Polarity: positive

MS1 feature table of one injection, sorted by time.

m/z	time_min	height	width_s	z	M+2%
714.766	18.98	7.9e4	11	-	-
144.921	18.98	6.9e4	6	-	-
820.731	18.98	6.0e4	9	-	-
436.840	18.98	5.7e4	14	-	-
838.765	18.98	4.1e4	11	-	-
462.820	19.00	3.5e5	14	-	-
224.912	19.00	3.0e5	14	-	-
418.856	19.00	2.8e5	14	-	-
480.856	19.00	1.7e5	14	-	-
502.839	19.00	1.4e5	12	-	-
542.857	19.00	1.3e5	14	-	-
524.821	19.00	1.2e5	14	-	-
608.802	19.00	1.0e5	11	-	-
330.876	19.00	1.0e5	14	-	-
170.096	19.00	1.0e5	84	-	-
670.802	19.00	9.8e4	14	-	-
564.839	19.00	9.4e4	17	-	-
630.784	19.00	8.8e4	14	-	-
144.921	19.00	8.7e4	8	-	-
546.803	19.00	8.5e4	14	-	-
648.820	19.00	8.2e4	12	-	-
732.802	19.00	6.2e4	14	-	-
398.846	19.00	5.4e4	8	-	-
780.712	19.00	5.0e4	11	-	-
312.892	19.03	3.1e5	14	-	-
228.910	19.03	1.9e5	14	-	-
268.902	19.03	1.9e5	14	-	-
186.918	19.03	1.7e5	15	-	-
396.874	19.03	1.3e5	15	-	-
147.169	19.03	1.0e5	80	-	-
518.813	19.03	8.1e4	11	-	-
144.973	19.03	5.6e4	15	-	-
690.720	19.03	5.6e4	6	-	-
562.776	19.03	5.4e4	11	-	-
624.749	19.03	4.7e4	8	-	-
646.758	19.03	4.7e4	9	-	-
708.757	19.03	4.6e4	9	-	-
336.871	19.03	4.2e4	11	-	-
478.794	19.05	2.0e5	11	-	-
584.758	19.05	1.2e5	9	-	-
518.787	19.05	1.0e5	11	-	-
456.812	19.05	9.9e4	11	-	-
90.091	19.05	7.3e4	81	-	-
686.776	19.05	6.5e4	8	-	-
580.812	19.05	6.4e4	9	-	-
602.794	19.05	6.2e4	9	-	-
624.776	19.05	6.0e4	9	-	-
540.794	19.05	5.7e4	11	-	-
664.794	19.05	5.7e4	9	-	-
668.741	19.05	4.6e4	6	-	-
290.910	19.05	4.4e4	14	-	-
352.845	19.05	4.2e4	14	-	-
372.829	19.08	4.2e5	11	-	-
412.822	19.08	2.7e5	11	-	-
434.830	19.08	1.1e5	12	-	-
496.830	19.08	1.1e5	11	-	-
144.934	19.08	8.9e4	15	-	-
558.830	19.08	8.2e4	12	-	-
600.732	19.08	6.5e4	9	-	-
374.827	19.08	6.3e4	9	-	-
534.761	19.08	5.5e4	11	-	-
346.850	19.08	5.0e4	8	-	-
160.893	19.08	5.0e4	17	-	-
724.731	19.08	4.6e4	6	-	-
662.732	19.08	4.4e4	9	-	-
684.713	19.08	4.0e4	6	-	-
680.767	19.08	4.0e4	14	-	-
350.847	19.10	2.8e5	12	-	-
428.796	19.10	1.8e5	12	-	-
328.865	19.10	1.7e5	15	-	-
494.768	19.10	1.5e5	9	-	-
412.847	19.10	9.7e4	12	-	-
472.786	19.10	8.9e4	12	-	-
240.886	19.10	7.6e4	14	-	-
596.787	19.10	6.8e4	11	-	-
640.750	19.10	5.5e4	9	-	-
702.750	19.10	5.3e4	9	-	-
284.876	19.10	5.1e4	14	-	-
616.705	19.10	5.1e4	8	-	-
578.750	19.10	4.7e4	9	-	-
556.768	19.10	4.2e4	11	-	-
764.749	19.10	4.1e4	6	-	-
618.767	19.10	4.0e4	11	-	-
80.954	19.13	1.5e5	25	-	-
428.821	19.13	1.0e5	14	-	-
279.159	19.13	1.0e5	80	1	-
450.804	19.13	8.5e4	12	-	-
574.804	19.13	8.2e4	12	-	-
534.786	19.13	5.3e4	11	-	-
390.801	19.13	5.2e4	12	-	-
550.735	19.13	5.1e4	8	-	-
634.742	19.13	4.6e4	11	-	-
306.883	19.13	4.2e4	12	-	-
696.741	19.13	4.1e4	11	-	-
594.723	19.13	3.9e4	9	-	-
388.803	19.16	2.6e5	14	-	-
366.821	19.16	2.2e5	15	-	-
202.892	19.16	2.0e5	17	-	-
510.742	19.16	1.3e5	11	-	-
444.770	19.16	1.3e5	14	-	-
244.883	19.16	1.2e5	17	-	-
324.829	19.16	9.9e4	15	-	-
512.804	19.16	8.2e4	14	-	-
160.908	19.16	7.8e4	20	-	-
612.760	19.16	7.0e4	11	-	-
712.715	19.16	5.5e4	14	-	-
156.946	19.16	5.0e4	29	-	-
550.760	19.16	4.5e4	12	-	-
243.980	19.16	4.5e4	34	-	-
368.819	19.16	4.4e4	14	-	-
718.724	19.16	4.4e4	9	-	-
734.698	19.16	4.0e4	12	-	-
632.679	19.16	4.0e4	15	-	-
404.777	19.18	1.9e5	17	-	-
160.894	19.18	8.6e4	11	-	-
590.779	19.18	7.6e4	17	-	-
104.071	19.18	6.8e4	68	-	-
488.760	19.18	6.7e4	12	-	-
194.118	19.18	6.0e4	75	-	-
406.775	19.18	5.8e4	12	-	-
588.716	19.18	4.3e4	12	-	-
160.955	19.18	4.0e4	17	-	-
526.716	19.21	8.8e4	15	-	-
528.779	19.21	8.5e4	14	-	-
460.744	19.21	8.1e4	19	-	-
164.898	19.21	6.5e4	23	-	-
384.793	19.21	6.1e4	22	-	-
504.734	19.21	5.8e4	17	-	-
750.671	19.21	5.7e4	15	-	-
566.734	19.21	5.4e4	20	-	-
338.805	19.23	3.5e5	23	-	-
260.857	19.23	2.8e5	22	-	-
382.795	19.23	2.2e5	22	-	-
218.866	19.23	2.0e5	22	-	-
344.839	19.23	1.6e5	20	-	-
444.795	19.23	1.1e5	25	-	-
340.803	19.23	9.0e4	22	-	-
466.778	19.23	8.4e4	17	-	-
628.734	19.23	7.7e4	15	-	-
482.752	19.23	6.8e4	31	-	-
542.690	19.23	6.4e4	29	-	-
262.855	19.23	6.2e4	23	-	-
728.690	19.23	4.8e4	19	-	-
650.716	19.23	4.2e4	11	-	-
160.847	19.23	4.0e4	23	-	-
360.813	19.26	1.6e5	28	-	-
422.749	19.26	4.4e4	34	-	-
398.769	19.28	1.4e5	26	-	-
420.751	19.28	1.4e5	31	-	-
356.777	19.28	6.8e4	29	-	-
400.767	19.28	6.0e4	28	-	-
476.718	19.28	6.0e4	29	-	-
322.857	19.28	5.3e4	20	-	-
582.708	19.28	5.3e4	31	-	-
176.867	19.28	5.2e4	8	-	-
766.645	19.28	5.0e4	28	-	-
96.928	19.31	4.9e5	23	-	-
180.872	19.31	1.4e5	22	-	-
460.770	19.31	1.3e5	26	-	-
138.920	19.31	1.1e5	23	-	-
234.840	19.31	9.1e4	22	-	-
544.753	19.31	8.4e4	33	-	-
644.708	19.31	6.9e4	31	-	-
520.709	19.31	5.7e4	29	-	-
666.690	19.31	4.9e4	31	-	-
558.663	19.31	4.7e4	29	-	-
276.831	19.34	2.7e5	20	-	-
232.842	19.34	2.5e5	22	-	-
354.779	19.34	2.0e5	28	-	-
316.785	19.34	1.3e5	23	-	-
560.726	19.34	6.9e4	28	-	-
178.123	19.34	6.9e4	80	-	-
176.868	19.34	5.4e4	22	-	-
462.768	19.34	5.3e4	22	-	-
176.869	19.34	5.1e4	14	-	-
378.785	19.34	4.9e4	25	-	-
429.240	19.34	4.8e4	39	-	-
606.753	19.36	7.9e4	33	-	-
278.829	19.36	7.8e4	19	-	-
414.743	19.36	6.6e4	23	-	-
744.664	19.36	5.7e4	26	-	-
176.883	19.36	4.8e4	16	-	-
362.811	19.36	4.6e4	25	-	-
782.619	19.36	4.3e4	29	-	-
536.682	19.36	4.2e4	22	-	-
314.787	19.39	3.4e5	23	-	-
376.787	19.39	1.5e5	20	-	-
622.726	19.39	8.9e4	26	-	-
660.682	19.39	6.9e4	25	-	-
476.744	19.39	5.9e4	23	-	-
338.831	19.39	5.7e4	20	-	-
498.726	19.39	4.9e4	29	-	-
436.725	19.41	7.7e4	28	-	-
370.753	19.41	6.6e4	23	-	-
172.919	19.41	6.0e4	28	-	-
598.682	19.41	5.1e4	22	-	-
624.724	19.41	4.7e4	22	-	-
250.051	19.44	2.8e5	43	1	-
144.982	19.47	4.9e5	34	-	-
682.663	19.52	4.6e4	26	-	-
163.133	19.60	6.0e4	75	-	-
228.196	19.62	1.1e5	72	-	-
217.107	19.62	6.5e4	80	-	-
244.190	19.62	5.4e4	71	-	-
208.154	19.62	4.9e4	60	-	-
172.133	19.65	1.4e5	71	-	-
251.185	19.65	6.7e4	72	-	-
175.090	19.78	4.2e4	71	-	-
388.803	19.80	7.1e4	22	-	-
306.858	19.83	1.4e5	20	-	-
428.796	19.83	4.9e4	19	-	-
350.848	19.83	4.6e4	20	-	-
372.829	19.85	5.9e4	19	-	-
143.040	19.91	1.4e5	42	-	-
72.081	19.93	3.0e5	8	-	-
136.062	19.93	1.5e5	72	-	-
276.195	19.93	1.3e5	68	1	-
239.139	19.93	1.2e5	63	-	-
197.017	19.93	6.6e4	16	-	-
371.315	19.93	4.9e4	71	-	-
164.067	19.96	9.5e4	45	-	-
195.123	19.96	6.1e4	77	-	-
226.180	19.96	6.1e4	71	1	-
138.056	19.96	5.8e4	51	-	-
139.018	19.96	5.5e4	33	-	-
194.085	19.96	4.7e4	68	-	-
200.863	19.96	4.7e4	14	-	-
234.918	19.98	3.5e5	5	-	-
250.891	19.98	3.2e5	12	-	-
274.910	19.98	2.3e5	5	-	-
290.884	19.98	2.2e5	8	-	-
184.920	19.98	1.8e5	19	-	-
168.946	19.98	1.7e5	6	-	-
356.856	19.98	1.1e5	5	-	-
123.040	19.98	9.5e4	48	-	-
396.848	19.98	6.7e4	5	-	-
130.050	19.98	6.5e4	8	-	-
334.874	19.98	6.0e4	8	-	-
140.972	19.98	5.9e4	12	-	-
318.900	19.98	5.4e4	5	-	-
412.822	19.98	4.7e4	16	-	-
462.820	19.98	4.2e4	5	-	-
